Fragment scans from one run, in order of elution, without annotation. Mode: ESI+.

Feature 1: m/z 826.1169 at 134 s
mz_array = [188.0701, 189.0744, 205.0961, 206.1000, 622.0288, 623.0320, 624.0289];
intensity_array = [49, 5, 20, 3, 100, 13, 3];

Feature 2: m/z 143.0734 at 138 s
mz_array = [89.0391, 90.0463, 91.0549, 115.0538, 116.0481, 116.0615, 117.0384, 117.0569, 118.0630, 125.0364, 128.0475, 140.0471, 141.0548, 143.0721];
intensity_array = [42, 13, 27, 100, 10, 14, 8, 58, 16, 7, 5, 16, 6, 73];

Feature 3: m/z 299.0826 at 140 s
mz_array = [136.0614, 137.0638, 152.0559, 153.0455, 187.1065];
intensity_array = [100, 5, 20, 4, 11];

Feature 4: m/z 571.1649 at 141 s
mz_array = [120.0806, 126.0639, 130.0549, 136.0598, 152.0553, 153.0563, 156.0720, 171.1123, 175.1128, 177.0521, 185.1039, 187.1095, 188.0681, 213.1196, 227.1077, 252.0739, 348.0708, 399.1514];
intensity_array = [3, 11, 5, 7, 100, 4, 4, 4, 4, 3, 4, 3, 11, 3, 3, 4, 4, 5];

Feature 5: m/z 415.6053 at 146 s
mz_array = [112.0501, 116.0738, 127.0863, 130.0482, 136.0605, 143.1196, 152.0584, 155.0822, 175.1190, 181.0940, 185.0948, 187.0722, 187.1085, 188.1080, 192.0757, 195.0898, 197.1281, 199.1115, 201.1198, 211.1493, 215.1385, 216.0872, 217.1145, 227.1016, 228.1339, 244.1309, 301.1483, 332.0783];
intensity_array = [93, 7, 14, 7, 100, 12, 7, 13, 11, 8, 8, 7, 31, 11, 6, 7, 9, 7, 13, 9, 6, 35, 17, 10, 10, 11, 10, 8];

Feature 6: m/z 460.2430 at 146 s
mz_array = [86.0969, 97.0283, 102.0546, 112.0509, 120.0824, 136.0611, 137.0710, 140.0715, 141.0645, 141.1052, 143.1205, 144.0695, 147.1124, 148.1187, 152.0572, 155.0785, 157.0557, 169.0584, 183.0742, 183.1104, 187.1028, 199.0708, 201.0849, 201.1259, 203.0997, 213.0843, 215.1351, 245.1144];
intensity_array = [20, 13, 18, 26, 16, 100, 21, 14, 16, 15, 16, 18, 47, 13, 72, 24, 18, 16, 36, 25, 25, 17, 29, 16, 14, 18, 16, 13];

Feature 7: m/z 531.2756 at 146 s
mz_array = [86.0962, 101.0715, 112.0507, 125.0704, 129.0661, 136.0657, 143.1198, 153.0976, 155.0794, 157.1312, 159.1132, 173.1264, 185.0549, 185.1275, 187.1106, 189.0851, 195.0783, 197.1296, 200.1033, 201.0798, 212.1035, 213.0883, 215.1363, 226.1165, 230.1089, 240.0968, 258.1078, 313.1862];
intensity_array = [11, 21, 100, 8, 8, 10, 8, 10, 8, 19, 9, 15, 9, 9, 9, 8, 9, 8, 8, 8, 7, 20, 10, 9, 18, 8, 13, 8];

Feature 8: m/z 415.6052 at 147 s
mz_array = [112.0504, 116.0698, 127.0872, 129.1002, 136.0611, 143.1147, 155.0830, 156.0803, 171.1134, 171.1496, 175.1181, 181.0960, 183.1109, 183.1502, 187.1075, 197.1253, 199.1089, 201.1231, 213.0900, 215.1380, 216.0872, 217.1186, 226.1204, 227.0989, 228.1359, 230.1099, 244.1291, 302.1682];
intensity_array = [100, 16, 9, 8, 100, 11, 19, 9, 16, 12, 8, 9, 8, 11, 16, 12, 10, 10, 8, 29, 45, 48, 10, 11, 8, 8, 13, 8];

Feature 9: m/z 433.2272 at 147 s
mz_array = [84.0475, 86.0961, 102.0558, 112.0498, 127.0495, 129.0651, 129.1024, 135.0290, 136.0604, 143.1175, 152.0576, 155.0441, 159.1121, 169.0602, 170.0926, 171.0724, 172.0709, 181.0612, 185.0544, 185.0928, 197.1286, 201.1253, 212.1076, 215.1380, 216.0889, 216.1385, 226.0798, 243.1337];
intensity_array = [12, 18, 21, 56, 17, 15, 13, 15, 78, 16, 100, 20, 24, 13, 13, 20, 19, 13, 13, 23, 38, 27, 14, 78, 18, 17, 16, 20];

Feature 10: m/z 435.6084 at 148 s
mz_array = [86.0963, 102.0544, 112.0498, 120.0809, 129.1030, 136.0389, 136.0615, 137.0663, 147.0781, 152.0571, 153.0608, 159.0779, 161.0935, 187.1089, 189.0829, 191.1028, 192.0754, 197.1272, 201.1247, 203.1015, 205.1176, 215.1371, 216.0879, 216.1434, 217.0859, 225.1230, 229.1200, 332.0750];
intensity_array = [8, 6, 52, 13, 5, 6, 89, 5, 13, 100, 7, 5, 5, 9, 5, 16, 10, 12, 10, 6, 6, 31, 34, 9, 8, 7, 5, 9];

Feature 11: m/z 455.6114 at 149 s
mz_array = [136.0609, 152.0563, 153.0610, 187.1073, 201.1264, 216.0855, 217.0842, 232.0853, 244.1291, 245.1075];
intensity_array = [47, 100, 10, 5, 7, 26, 6, 3, 6, 5];

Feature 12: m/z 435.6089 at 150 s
mz_array = [81.0357, 112.0500, 120.0813, 135.0289, 136.0612, 137.0626, 147.0745, 152.0565, 153.0553, 156.0790, 161.0566, 173.0847, 186.0852, 191.1017, 192.0743, 201.1271, 203.0697, 203.1014, 215.1362, 216.0916, 217.0829, 221.1176, 229.1179, 229.1489, 243.1351, 290.0527, 294.1434, 332.0749];
intensity_array = [5, 30, 9, 4, 86, 4, 11, 100, 8, 5, 6, 5, 4, 6, 4, 9, 4, 4, 5, 12, 3, 4, 6, 4, 3, 3, 7, 11];

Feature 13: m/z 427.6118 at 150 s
mz_array = [112.0504, 136.0617, 137.0632, 152.0563, 192.0787, 216.0886, 217.0856, 223.1098, 231.0957, 246.0438, 332.0773, 425.2393];
intensity_array = [20, 100, 4, 4, 5, 17, 5, 5, 4, 4, 3, 5];

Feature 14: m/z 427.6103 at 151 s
mz_array = [81.0339, 110.0714, 112.0524, 116.0706, 130.0468, 134.0275, 136.0620, 137.0631, 144.0668, 147.0756, 152.0536, 175.1195, 183.1477, 188.0683, 192.0740, 200.0397, 203.1018, 213.0858, 214.0491, 216.0882, 223.1104, 230.1172, 244.1257, 251.1010, 290.0580, 425.2393];
intensity_array = [5, 4, 14, 3, 4, 4, 100, 5, 10, 4, 3, 3, 4, 4, 4, 3, 5, 4, 3, 17, 6, 6, 4, 5, 3, 5];

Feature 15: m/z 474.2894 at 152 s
mz_array = [86.0956, 102.0546, 116.0709, 129.0661, 130.0497, 141.0685, 147.0759, 155.0803, 157.0980, 167.0816, 170.0456, 183.1116, 185.0981, 185.1216, 186.0858, 187.1069, 196.0578, 199.1082, 199.1793, 201.1269, 213.0859, 227.0973, 229.1227, 230.1132, 231.0960, 248.1217, 254.1524, 260.0836];
intensity_array = [42, 27, 44, 30, 65, 21, 100, 21, 25, 16, 24, 31, 15, 17, 57, 32, 15, 25, 37, 16, 30, 21, 20, 48, 25, 47, 18, 15];

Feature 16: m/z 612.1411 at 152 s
mz_array = [136.0610, 137.0640, 152.0575, 153.0599, 156.0695, 161.0592, 173.0903, 187.1039, 203.1078, 216.0881, 217.0790, 233.0835, 242.1134, 249.1230, 279.1011, 315.1548, 332.0710, 358.1370, 398.2019, 412.0386, 415.2133, 429.1988, 442.1902, 492.0661, 506.1827, 542.2202, 609.2571, 610.2885];
intensity_array = [56, 9, 100, 7, 8, 12, 9, 11, 9, 53, 8, 11, 7, 7, 8, 8, 22, 10, 7, 10, 16, 10, 9, 11, 7, 7, 15, 9];

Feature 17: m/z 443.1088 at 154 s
mz_array = [116.0707, 136.0622, 137.0605, 143.1203, 152.0567, 153.0609, 155.0797, 169.1347, 171.0795, 185.0925, 185.1567, 197.1316, 198.1254, 201.0878, 203.1024, 211.1405, 213.0841, 213.1183, 215.1357, 216.0934, 217.0842, 217.1191, 226.1190, 227.1002, 229.1175, 229.1582, 230.1149, 243.1343];
intensity_array = [7, 100, 9, 7, 99, 12, 6, 6, 5, 5, 5, 9, 5, 5, 8, 4, 9, 4, 7, 8, 7, 8, 6, 11, 5, 7, 9, 5];

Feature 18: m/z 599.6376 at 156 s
mz_array = [81.0345, 120.0795, 126.0648, 136.0619, 137.0683, 147.0741, 152.0561, 153.0581, 187.1076, 189.0812, 201.1239, 207.0972, 213.1270, 215.1361, 216.0885, 217.0799, 228.1334, 232.0840, 245.0775, 245.1140, 263.1010, 297.1622, 300.1194, 332.0774, 336.1371, 340.1467, 392.1420, 399.1838];
intensity_array = [10, 18, 9, 100, 18, 19, 100, 14, 14, 10, 13, 10, 10, 17, 74, 11, 12, 23, 15, 10, 47, 10, 15, 21, 14, 9, 24, 22];

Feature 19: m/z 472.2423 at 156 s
mz_array = [84.0435, 110.0716, 127.0868, 132.0498, 143.1169, 147.0809, 155.0803, 171.1126, 183.1112, 186.0831, 200.1007, 201.1257, 205.0819, 211.1082, 215.1378, 228.1344, 229.1184, 240.1683, 241.0842, 255.1082, 259.1203, 268.1643, 284.1094, 302.1257, 327.1218, 345.1280, 346.1418, 472.2442];
intensity_array = [12, 9, 20, 11, 12, 9, 100, 17, 23, 24, 10, 20, 22, 12, 23, 10, 23, 10, 11, 11, 22, 16, 15, 21, 46, 82, 13, 9];

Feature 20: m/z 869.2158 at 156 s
mz_array = [112.0516, 136.0625, 137.0653, 152.0601, 161.0602, 186.0808, 187.0688, 188.0768, 204.0989, 216.0887, 217.0897, 225.1028, 232.0737, 234.0911, 247.0811, 259.1035, 287.1556, 314.0026, 332.0749, 333.0695, 441.2590, 456.2136, 532.2498, 622.0486, 686.3644, 716.1088, 716.1579, 869.2087];
intensity_array = [10, 100, 19, 13, 18, 6, 7, 7, 7, 70, 10, 7, 7, 7, 9, 7, 7, 7, 72, 12, 7, 7, 7, 10, 7, 8, 9, 7];

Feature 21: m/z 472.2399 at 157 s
mz_array = [84.0430, 86.0972, 116.0741, 130.0463, 132.0410, 143.1173, 147.0771, 155.0828, 157.0986, 169.0912, 171.1110, 183.1135, 185.0932, 187.1099, 195.0733, 200.1378, 201.1244, 213.0881, 228.1330, 229.1201, 231.0977, 245.1153, 259.1185, 284.1152, 302.1292, 327.1204, 345.1302, 346.1382];
intensity_array = [15, 17, 12, 13, 15, 15, 11, 47, 13, 12, 19, 26, 29, 12, 11, 16, 29, 15, 18, 49, 20, 13, 25, 30, 20, 56, 100, 12];

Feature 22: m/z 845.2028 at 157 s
mz_array = [81.0327, 112.0370, 136.0616, 137.0574, 147.0778, 161.0598, 187.0741, 192.0765, 204.0876, 213.1266, 216.0881, 217.0846, 225.1217, 229.1254, 244.1147, 282.1063, 332.0775, 333.0713, 333.0909, 346.1433, 351.1977, 401.1983, 490.2334, 492.0630, 514.1199, 622.0348, 734.1448, 845.2062];
intensity_array = [7, 11, 100, 8, 9, 16, 9, 28, 18, 8, 35, 7, 9, 10, 10, 8, 98, 8, 11, 10, 7, 7, 7, 7, 7, 27, 7, 12];

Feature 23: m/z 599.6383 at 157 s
mz_array = [126.0642, 136.0624, 137.0654, 152.0566, 153.0631, 161.0582, 169.1340, 187.1162, 201.0889, 213.0914, 213.1270, 215.1407, 216.0867, 217.0905, 227.0979, 230.1082, 245.0835, 263.1028, 305.0531, 332.0736, 340.1851, 343.1517, 356.1812, 360.1541, 383.1891, 392.1476, 399.1892, 498.2583];
intensity_array = [8, 100, 10, 94, 11, 10, 10, 7, 7, 8, 7, 8, 42, 8, 9, 8, 7, 10, 8, 9, 9, 11, 8, 8, 7, 7, 14, 10];

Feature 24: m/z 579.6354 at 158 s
mz_array = [112.0514, 136.0623, 137.0645, 152.0560, 171.1138, 173.0575, 187.0663, 188.0652, 192.0819, 201.0838, 202.0865, 203.1005, 213.1241, 216.0937, 229.1169, 231.0953, 234.0969, 240.0928, 247.1065, 258.1061, 262.1412, 284.1560, 302.1417, 304.1530, 305.1397, 310.1411, 332.0732, 398.2088];
intensity_array = [90, 100, 21, 26, 11, 13, 11, 18, 13, 18, 15, 12, 24, 24, 14, 10, 12, 14, 12, 14, 12, 11, 16, 11, 15, 10, 26, 11];

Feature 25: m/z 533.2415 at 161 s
mz_array = [86.0951, 141.1023, 143.0810, 143.1180, 147.0775, 150.0594, 169.0961, 171.0770, 171.1126, 173.0952, 183.1447, 185.0559, 187.1024, 188.1053, 198.0851, 201.1209, 209.0911, 213.0854, 216.0991, 221.0957, 227.0663, 228.1329, 229.1157, 245.0702, 282.1400, 318.1469, 319.1510, 515.2233];
intensity_array = [11, 60, 35, 49, 18, 26, 62, 19, 17, 15, 11, 16, 25, 58, 14, 29, 18, 12, 29, 18, 14, 13, 22, 14, 12, 100, 18, 13];

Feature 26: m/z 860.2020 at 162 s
mz_array = [112.0490, 136.0625, 137.0663, 161.0591, 162.0556, 207.0757, 225.0880, 226.1218, 260.1637, 287.0904, 305.0551, 306.0629, 323.0672, 329.1485, 343.2116, 345.1440, 357.1674, 368.1631, 403.0241, 403.0941, 403.2126, 412.2163, 425.0740, 461.1458, 468.1930, 529.1453, 636.1113, 860.1965];
intensity_array = [10, 100, 17, 16, 8, 8, 14, 18, 7, 8, 16, 7, 8, 7, 7, 8, 7, 7, 10, 7, 8, 12, 7, 7, 7, 8, 11, 12];

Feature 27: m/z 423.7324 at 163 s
mz_array = [84.0797, 102.0547, 110.0716, 114.0539, 120.0812, 121.0816, 129.1011, 130.0837, 136.0742, 147.0766, 147.1144, 148.0588, 175.1211, 191.1175, 199.0769, 201.1220, 219.1159, 227.0651, 230.1401, 242.1887, 245.0793, 248.1603, 249.1587, 255.1451, 276.1376, 341.1544, 343.2137, 376.2518];
intensity_array = [12, 33, 13, 11, 100, 9, 63, 11, 16, 12, 12, 8, 15, 20, 8, 8, 13, 8, 9, 10, 22, 26, 9, 17, 11, 8, 18, 11];

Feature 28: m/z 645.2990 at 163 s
mz_array = [147.0760, 156.0775, 185.0915, 213.0851, 229.1152, 235.1193, 244.1304, 248.1619, 253.1289, 254.1302, 258.1052, 295.1270, 326.1697, 328.1890, 343.1970, 372.1708, 387.1949, 414.2288, 415.1884, 416.1944, 454.2353, 501.2062, 514.2397, 529.2363, 630.2525, 642.2519, 643.2545, 645.2907];
intensity_array = [10, 22, 29, 44, 12, 27, 13, 12, 100, 14, 16, 14, 31, 12, 41, 12, 11, 18, 15, 10, 14, 14, 12, 11, 13, 98, 79, 23];

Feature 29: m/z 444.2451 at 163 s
mz_array = [84.0440, 86.0963, 116.0712, 129.1023, 130.0518, 132.1012, 133.0610, 143.1182, 153.1018, 171.0775, 171.1136, 171.1506, 172.1503, 173.0901, 181.0979, 185.0934, 189.0858, 196.0625, 197.1285, 199.1089, 199.1435, 200.1400, 201.1226, 203.1020, 213.0876, 227.1031, 231.1000, 243.1376];
intensity_array = [15, 16, 90, 15, 13, 14, 14, 52, 13, 29, 17, 93, 17, 31, 20, 14, 14, 13, 20, 17, 37, 16, 24, 14, 19, 100, 14, 14];

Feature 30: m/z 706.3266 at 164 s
mz_array = [141.0671, 159.0763, 187.0703, 215.1399, 233.1481, 243.1320, 244.0947, 256.0925, 270.1083, 288.1172, 299.1358, 309.1183, 326.1679, 327.1294, 344.1854, 345.1401, 385.1369, 401.2092, 429.1665, 438.1634, 456.1743, 474.1792, 516.2349, 559.2729, 569.2575, 587.2686, 688.3126, 706.3284];
intensity_array = [42, 46, 30, 36, 36, 39, 51, 36, 42, 53, 35, 30, 25, 100, 25, 62, 38, 25, 26, 42, 94, 86, 23, 42, 41, 38, 27, 47];

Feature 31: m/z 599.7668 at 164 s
mz_array = [136.0752, 137.0789, 152.0598, 175.0743, 188.0714, 203.0638, 205.0964, 213.1226, 217.0820, 226.1180, 228.1333, 234.1492, 235.1475, 242.1424, 243.1054, 245.1284, 300.1529, 320.1276, 348.1198, 349.1217, 357.1756, 362.2002, 366.1349, 373.1387, 373.1947, 407.2288, 433.2441, 465.1993];
intensity_array = [100, 11, 10, 9, 16, 15, 14, 16, 10, 9, 8, 7, 14, 8, 7, 7, 7, 13, 37, 12, 11, 11, 40, 9, 7, 17, 12, 8];

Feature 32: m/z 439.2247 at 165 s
mz_array = [86.0962, 110.0725, 143.1172, 156.0778, 169.1324, 171.1128, 190.0966, 199.1082, 203.1002, 215.1389, 216.1441, 221.1042, 227.1032, 231.0972, 235.1190, 239.1117, 249.0983, 267.1090, 316.1767, 334.1864, 352.1977, 354.1729, 356.1453, 378.1406, 396.1535, 397.1531, 424.1473, 437.2408];
intensity_array = [6, 45, 58, 6, 6, 36, 7, 23, 6, 100, 20, 21, 38, 8, 8, 11, 10, 34, 9, 8, 17, 17, 36, 20, 22, 7, 19, 24];

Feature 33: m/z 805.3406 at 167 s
mz_array = [129.1019, 136.0653, 202.0916, 204.0878, 217.0815, 226.1183, 244.1304, 295.1425, 310.1504, 327.1631, 343.1299, 344.1238, 355.1600, 373.1754, 374.1533, 410.2134, 415.1566, 416.1631, 417.1848, 427.2013, 429.1196, 433.1716, 434.1841, 441.1892, 470.2199, 518.2493, 585.2497, 805.3420];
intensity_array = [51, 5, 5, 8, 5, 16, 32, 6, 6, 5, 6, 7, 12, 23, 7, 6, 7, 6, 9, 8, 6, 32, 12, 6, 9, 5, 16, 100];

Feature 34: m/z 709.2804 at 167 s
mz_array = [110.0749, 129.0640, 136.0631, 155.0805, 187.0711, 197.1246, 203.1049, 205.0804, 205.0972, 216.0957, 226.0837, 227.0792, 234.1263, 243.1070, 243.1328, 244.0940, 246.0992, 258.1489, 262.1219, 330.1467, 341.1263, 358.1334, 359.1327, 359.1620, 391.1573, 505.2143, 513.1776, 707.3207];
intensity_array = [16, 12, 12, 11, 18, 12, 17, 13, 12, 26, 29, 11, 26, 12, 14, 100, 14, 18, 22, 13, 12, 55, 17, 12, 14, 21, 14, 12];

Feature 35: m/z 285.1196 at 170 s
mz_array = [86.0971, 93.0225, 93.0451, 103.0569, 107.0612, 110.0710, 111.0706, 116.0703, 127.0742, 129.1025, 136.0837, 137.0621, 138.0919, 143.1168, 144.1367, 167.9814, 177.0607, 177.0869, 230.0941];
intensity_array = [13, 5, 9, 5, 4, 100, 16, 9, 5, 5, 8, 9, 5, 7, 5, 6, 5, 4, 4];

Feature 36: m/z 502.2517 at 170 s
mz_array = [86.0953, 130.0693, 145.0573, 155.0813, 169.0965, 169.1329, 185.1228, 185.1664, 186.1246, 187.0715, 187.1091, 189.1241, 197.1281, 200.1073, 201.1184, 203.1075, 213.1585, 215.1376, 217.0834, 217.1181, 229.1532, 244.1292, 246.0913, 256.1320, 286.1370, 288.1497, 314.1666, 502.2585];
intensity_array = [24, 16, 15, 29, 15, 15, 16, 32, 18, 34, 31, 17, 25, 17, 16, 16, 26, 31, 41, 100, 20, 22, 15, 20, 25, 20, 20, 35];

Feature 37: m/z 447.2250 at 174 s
mz_array = [102.0552, 116.0697, 117.0709, 119.0482, 129.1021, 136.0753, 137.0819, 141.1030, 142.1055, 143.0812, 143.1157, 156.0796, 169.0682, 169.0965, 171.0754, 171.1132, 171.1482, 173.1298, 175.1082, 181.0524, 183.1154, 189.0862, 192.1035, 201.1242, 207.1143, 243.1340, 279.1353, 332.1647];
intensity_array = [5, 28, 5, 6, 8, 88, 8, 100, 8, 8, 5, 6, 7, 76, 5, 7, 16, 7, 7, 6, 7, 5, 5, 5, 11, 6, 13, 6];

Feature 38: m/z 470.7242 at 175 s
mz_array = [102.0559, 110.0748, 116.0709, 155.0805, 156.0757, 157.0648, 172.0573, 181.0603, 187.1049, 195.1123, 199.0723, 201.1263, 213.1205, 215.1406, 217.0816, 217.1219, 228.1291, 229.1210, 229.1496, 242.1111, 243.1096, 244.1279, 245.0761, 255.1440, 298.1778, 311.1415, 424.2236, 455.2716];
intensity_array = [8, 7, 8, 8, 52, 7, 9, 36, 11, 7, 12, 8, 6, 8, 100, 28, 7, 6, 11, 7, 13, 19, 52, 34, 11, 11, 8, 9];

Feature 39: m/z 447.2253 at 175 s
mz_array = [86.0971, 115.0500, 116.0696, 120.0820, 136.0743, 141.1021, 143.1185, 156.0762, 159.0760, 159.0896, 161.0746, 167.0847, 169.0986, 171.1146, 173.1337, 183.1113, 185.1297, 187.1410, 189.0873, 199.0692, 200.1386, 201.1216, 215.1074, 216.0971, 217.0779, 228.1316, 259.1503, 313.2280];
intensity_array = [37, 13, 35, 14, 76, 100, 42, 14, 14, 14, 12, 13, 69, 44, 15, 19, 19, 14, 28, 22, 15, 27, 13, 20, 13, 45, 12, 13];

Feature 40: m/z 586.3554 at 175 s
mz_array = [129.1004, 147.0763, 155.0813, 161.0958, 171.1494, 183.1521, 187.1081, 199.1098, 199.1448, 200.1415, 201.1232, 203.1040, 211.1469, 212.1023, 227.1033, 228.1333, 229.1256, 229.1474, 230.1133, 243.1078, 244.0953, 244.1248, 256.1645, 295.1341, 299.1734, 327.2013, 398.2717, 426.2711];
intensity_array = [29, 30, 23, 20, 54, 22, 33, 25, 52, 33, 20, 27, 24, 46, 18, 100, 28, 34, 19, 19, 22, 21, 19, 20, 22, 79, 23, 21];

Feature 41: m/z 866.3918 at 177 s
mz_array = [86.0981, 201.0874, 203.0944, 217.1242, 218.1496, 227.1497, 240.1002, 245.1860, 246.1498, 258.1081, 262.1393, 328.1558, 329.1341, 330.1427, 343.1485, 344.1629, 358.1489, 409.2126, 458.1878, 483.2058, 502.2307, 507.2145, 538.2623, 562.2551, 622.0364, 673.2177, 696.2587, 866.3932];
intensity_array = [16, 11, 12, 10, 8, 11, 20, 71, 10, 13, 16, 10, 16, 14, 8, 9, 9, 21, 22, 8, 10, 8, 10, 8, 8, 8, 10, 100];

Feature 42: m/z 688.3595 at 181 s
mz_array = [129.1015, 173.0581, 200.1387, 215.1116, 215.1389, 228.1338, 229.1545, 230.1136, 243.1114, 243.1366, 244.0947, 244.1302, 258.1090, 286.1462, 314.1836, 316.1945, 339.1410, 342.1805, 371.2056, 373.1348, 428.2248, 438.2095, 456.2202, 467.2590, 541.3067, 551.3022, 569.3069, 688.3684];
intensity_array = [23, 28, 30, 24, 43, 26, 99, 26, 97, 46, 28, 44, 22, 25, 100, 28, 31, 35, 33, 26, 21, 23, 27, 21, 26, 22, 28, 49];

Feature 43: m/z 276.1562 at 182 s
mz_array = [84.0457, 84.0815, 85.0649, 91.0506, 96.0427, 98.0035, 102.0920, 103.0550, 112.0237, 124.0221, 129.1033, 130.0909, 136.0768, 142.0334, 145.0303, 146.0591, 149.0754, 156.0126, 157.0800, 162.0517, 167.1248, 172.0112, 183.9810, 190.0365, 195.1201, 200.0297, 204.0938, 210.1086];
intensity_array = [16, 100, 7, 7, 9, 6, 8, 6, 10, 9, 30, 26, 6, 11, 16, 7, 6, 9, 6, 6, 7, 6, 6, 6, 10, 6, 6, 9];

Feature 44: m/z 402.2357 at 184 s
mz_array = [84.0432, 86.0967, 102.0559, 116.0707, 126.0505, 127.0889, 129.1025, 130.0656, 130.0858, 141.1036, 143.1183, 147.1138, 152.0705, 153.0761, 158.0883, 159.0859, 169.0970, 171.1113, 173.0914, 181.0616, 185.1643, 186.1210, 196.0576, 198.0772, 215.1011, 215.1326, 217.1163, 240.1008];
intensity_array = [21, 26, 12, 15, 10, 32, 18, 18, 11, 10, 100, 18, 63, 14, 11, 23, 17, 20, 40, 13, 12, 11, 17, 43, 23, 14, 14, 12];

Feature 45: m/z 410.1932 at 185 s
mz_array = [84.0766, 86.0983, 110.0703, 113.1091, 118.0619, 120.0820, 123.1046, 131.0756, 136.0782, 141.0624, 141.1036, 144.0810, 146.0607, 147.0626, 156.1023, 159.0829, 170.0582, 182.0794, 183.1163, 184.1021, 188.0702, 189.0705, 197.1265, 201.1221, 203.1008, 213.1308, 215.1414, 229.1152];
intensity_array = [6, 19, 8, 8, 11, 12, 6, 6, 20, 7, 9, 19, 53, 7, 13, 7, 6, 9, 9, 7, 100, 22, 11, 22, 9, 8, 6, 6];

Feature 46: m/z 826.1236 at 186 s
mz_array = [146.0583, 188.0694, 189.0716, 205.0943, 206.0994, 621.9377, 622.0263, 623.0285];
intensity_array = [3, 60, 8, 20, 4, 4, 100, 13];

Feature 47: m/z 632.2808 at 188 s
mz_array = [86.0973, 102.0563, 110.0723, 144.0687, 168.0654, 172.0615, 187.1086, 188.0686, 195.0866, 197.1256, 213.0878, 215.1420, 216.0951, 217.0906, 217.1225, 219.1092, 227.1015, 227.1378, 229.1267, 231.0952, 241.0824, 242.1467, 243.1359, 244.1268, 259.0949, 286.1436, 301.1033, 430.1495];
intensity_array = [14, 35, 13, 19, 14, 98, 22, 22, 12, 12, 14, 16, 12, 11, 11, 11, 12, 11, 12, 12, 27, 11, 30, 16, 67, 15, 100, 27];

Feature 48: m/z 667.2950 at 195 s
mz_array = [129.1029, 136.0768, 138.0584, 157.0975, 187.0748, 201.0874, 219.0929, 245.1168, 257.1276, 258.1443, 265.1210, 286.1389, 293.1147, 294.1100, 321.1443, 350.1343, 351.1400, 403.2121, 405.2108, 416.1424, 421.2148, 422.2170, 449.2130, 451.2267, 479.1883, 553.2198, 612.3074, 622.0383];
intensity_array = [30, 60, 10, 34, 9, 71, 28, 10, 10, 10, 63, 37, 65, 14, 13, 100, 36, 14, 9, 12, 53, 10, 20, 11, 11, 9, 9, 32];

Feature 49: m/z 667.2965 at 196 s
mz_array = [129.1039, 136.0763, 157.0934, 183.1484, 187.0700, 201.0876, 215.1428, 219.0918, 227.1007, 228.1343, 229.1149, 230.1162, 233.1009, 244.1295, 265.1208, 286.1394, 287.1428, 293.1123, 294.1157, 318.1631, 350.1326, 351.1386, 357.1542, 421.2056, 422.2125, 449.2029, 622.0308, 667.2968];
intensity_array = [33, 76, 26, 19, 22, 79, 11, 16, 14, 11, 15, 12, 11, 13, 49, 22, 19, 82, 18, 12, 100, 12, 11, 52, 14, 18, 18, 12];

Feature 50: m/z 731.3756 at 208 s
mz_array = [116.0698, 136.0798, 169.0937, 170.0911, 197.1303, 217.1322, 226.1200, 229.1503, 230.1156, 231.1165, 245.0915, 245.1364, 301.1317, 301.1616, 334.1730, 335.1839, 339.1951, 389.1706, 389.1878, 390.1939, 398.2049, 399.1908, 399.2125, 400.1638, 431.2167, 458.2401, 474.2727, 502.2732];
intensity_array = [5, 19, 7, 5, 9, 4, 6, 4, 100, 8, 5, 6, 5, 8, 7, 6, 8, 4, 5, 5, 24, 7, 7, 6, 7, 5, 9, 12];

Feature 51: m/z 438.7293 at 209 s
mz_array = [86.0964, 110.0738, 129.1045, 138.0965, 142.1250, 147.1158, 156.0797, 159.0766, 159.0955, 169.0924, 175.1154, 177.0512, 184.0768, 187.1445, 188.0673, 188.1467, 215.1387, 217.0714, 226.1122, 227.1168, 230.1106, 244.1265, 251.1027, 272.0990, 283.0958, 301.1180, 318.1755, 321.1440];
intensity_array = [7, 6, 9, 4, 6, 6, 9, 7, 6, 5, 5, 4, 7, 100, 5, 11, 16, 5, 5, 5, 10, 9, 9, 7, 5, 4, 12, 4];

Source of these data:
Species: Mus musculus
Instrument: maXis
Background: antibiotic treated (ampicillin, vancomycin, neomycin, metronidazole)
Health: healthy
Treatment: gavage of phenylalanocholic, leucocholic and tyrosocholic acid mix
Extract: methanol-water (7:3)
Material: jejunum
Method: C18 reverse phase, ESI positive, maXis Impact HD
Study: Antibiotic Mice All Tissue
